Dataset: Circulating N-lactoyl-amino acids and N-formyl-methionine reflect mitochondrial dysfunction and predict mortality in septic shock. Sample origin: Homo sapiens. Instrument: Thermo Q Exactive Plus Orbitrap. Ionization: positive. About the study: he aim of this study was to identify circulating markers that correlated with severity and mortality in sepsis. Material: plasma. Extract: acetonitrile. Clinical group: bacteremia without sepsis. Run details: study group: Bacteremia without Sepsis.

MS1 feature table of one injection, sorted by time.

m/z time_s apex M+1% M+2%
514.977 353 2.5e5 - -
444.985 353 2.5e5 - -
633.955 353 2.0e5 - -
898.927 353 1.4e5 - -
765.062 354 8.3e5 - -
652.016 354 6.2e5 - -
371.020 354 5.7e5 - -
499.989 354 5.2e5 - -
289.017 354 4.3e5 - -
540.992 354 4.0e5 - -
693.016 354 3.8e5 - -
292.977 354 3.4e5 - -
929.066 354 3.3e5 - -
354.009 354 3.2e5 - -
552.972 354 2.9e5 - -
745.654 354 1.8e5 - -
186.984 355 8.3e5 - -
570.012 355 7.5e5 - -
581.993 355 6.0e5 - -
847.065 355 5.1e5 - -
377.028 355 3.8e5 - -
128.946 355 3.4e5 - -
593.973 355 3.2e5 - -
541.034 355 3.0e5 - -
535.027 355 1.9e5 - -
104.980 356 7.0e5 - -
364.047 356 6.9e5 - -
351.019 356 6.5e5 - -
580.973 356 5.1e5 - -
268.949 356 5.0e5 - -
78.107 356 4.3e5 - -
269.052 356 3.9e5 - -
186.966 356 3.9e5 - -
187.025 356 3.3e5 - -
128.904 356 2.7e5 - -
925.524 356 2.5e5 - -
268.704 356 1.6e5 - -
282.044 357 5.3e5 - -
927.029 357 3.0e5 - -
391.997 357 2.5e5 - -
528.052 357 2.0e5 - -
340.991 359 6.6e5 - -
257.009 359 6.5e5 - -
563.039 359 6.0e5 - -
232.017 359 5.6e5 - -
106.050 359 5.5e5 - -
396.023 359 5.3e5 - -
422.994 359 4.4e5 - -
253.999 359 4.0e5 - -
478.026 359 3.2e5 - -
669.003 359 2.9e5 - -
152.020 359 2.7e5 - -
560.029 359 2.7e5 - -
104.976 359 2.4e5 - -
504.998 359 2.1e5 - -
610.056 359 1.9e5 - -
850.944 359 1.8e5 - -
481.036 360 7.0e5 - -
955.904 360 3.8e5 - -
337.981 360 3.5e5 - -
551.952 360 3.4e5 - -
175.006 360 2.4e5 - -
294.938 361 6.4e5 - -
362.095 361 5.2e5 - -
341.031 361 4.7e5 - -
259.028 361 4.6e5 - -
226.976 361 4.1e5 - -
868.957 361 4.0e5 - -
133.061 361 3.8e5 - -
269.031 361 3.3e5 - -
446.050 361 2.4e5 - -
587.040 361 2.1e5 - -
518.988 361 1.9e5 - -
574.911 362 8.6e5 - -
250.102 362 7.0e5 - -
105.004 362 6.9e5 - -
168.100 362 6.7e5 - -
155.043 362 4.9e5 - -
481.429 362 3.2e5 - -
592.954 362 2.9e5 - -
833.399 362 2.7e5 - -
423.033 362 2.6e5 - -
721.876 362 2.2e5 - -
208.939 362 2.2e5 - -
505.036 362 1.6e5 - -
697.915 363 8.2e5 - -
520.919 363 7.1e5 - -
709.895 363 5.5e5 - -
439.925 363 5.5e5 - -
522.430 363 4.5e5 - -
542.927 363 4.1e5 - -
984.926 363 4.0e5 - -
821.420 363 3.6e5 - -
739.417 363 3.3e5 - -
459.948 363 3.2e5 - -
545.889 363 3.2e5 - -
598.872 363 3.0e5 - -
657.415 363 3.0e5 - -
856.862 363 2.9e5 - -
317.924 363 2.8e5 - -
199.991 363 2.4e5 - -
967.886 363 2.4e5 - -
616.414 363 2.1e5 - -
469.935 363 2.1e5 - -
272.957 363 1.9e5 - -
533.909 364 7.5e5 - -
105.029 364 7.4e5 - -
646.912 364 6.2e5 - -
885.881 364 2.9e5 - -
774.857 364 2.7e5 - -
762.877 364 2.6e5 - -
803.879 364 2.4e5 - -
148.060 365 7.3e5 - -
140.068 365 4.2e5 - -
482.906 365 3.9e5 - -
698.418 365 3.3e5 - -
564.909 365 3.3e5 - -
296.918 365 2.9e5 - -
463.886 365 2.6e5 - -
680.875 365 2.5e5 - -
751.399 365 2.4e5 - -
648.891 365 2.4e5 - -
615.912 367 8.2e5 - -
198.085 367 7.6e5 - -
384.073 367 4.6e5 - -
627.892 367 4.4e5 - -
302.070 367 3.3e5 - -
996.905 367 3.0e5 - -
105.042 367 2.6e5 - -
952.941 367 2.0e5 - -
135.003 367 1.1e5 - -
160.133 368 6.6e5 - -
78.106 368 3.6e5 - -
278.944 368 2.9e5 - -
129.003 368 2.6e5 - -
944.424 368 2.3e5 - -
182.115 368 2.0e5 - -
123.003 368 2.0e5 - -
128.962 368 1.9e5 - -
932.947 368 1.7e5 - -
604.433 369 5.2e5 - -
891.945 369 4.2e5 - -
780.420 369 3.4e5 - -
510.937 369 3.0e5 - -
228.983 369 1.7e5 - -
646.936 369 1.7e5 - -
522.927 369 1.3e5 - -
742.967 370 5.6e5 - -
809.440 370 5.4e5 100 -
351.019 370 5.0e5 - -
873.901 370 4.6e5 - -
563.432 370 4.1e5 - -
187.009 370 3.5e5 - -
212.972 370 3.5e5 - -
664.999 370 3.4e5 - -
903.423 370 3.2e5 - -
187.083 370 3.2e5 - -
269.026 370 3.1e5 - -
128.905 370 3.0e5 - -
546.955 370 3.0e5 - -
600.968 370 2.6e5 - -
457.467 370 2.3e5 - -
108.249 370 2.2e5 - -
956.406 370 2.2e5 - -
442.950 370 1.9e5 - -
73.551 370 1.9e5 - -
722.942 370 1.9e5 - -
572.963 370 1.9e5 - -
960.965 371 8.6e5 71 -
773.499 371 8.3e5 - -
656.913 371 7.7e5 - -
861.921 371 6.7e5 - -
838.462 371 6.6e5 - -
950.961 371 5.0e5 - -
645.435 371 4.9e5 - -
251.983 371 4.7e5 - -
850.442 371 4.7e5 - -
989.985 371 4.3e5 64 -
932.445 371 4.2e5 - -
575.976 371 3.9e5 - -
427.945 371 3.4e5 - -
706.932 371 3.1e5 - -
973.446 371 3.0e5 - -
187.023 371 2.8e5 - -
575.412 371 2.7e5 - -
169.980 371 2.3e5 - -
96.329 371 1.5e5 - -
826.481 372 8.4e5 - -
867.482 372 8.1e5 138 -
902.922 372 8.0e5 - -
896.003 372 7.8e5 - -
756.459 372 7.2e5 56 -
187.007 372 7.0e5 - -
797.460 372 6.9e5 48 -
937.003 372 6.7e5 - -
884.022 372 6.4e5 - -
727.437 372 6.3e5 120 -
761.519 372 6.3e5 - -
84.556 372 5.4e5 - -
879.463 372 5.3e5 - -
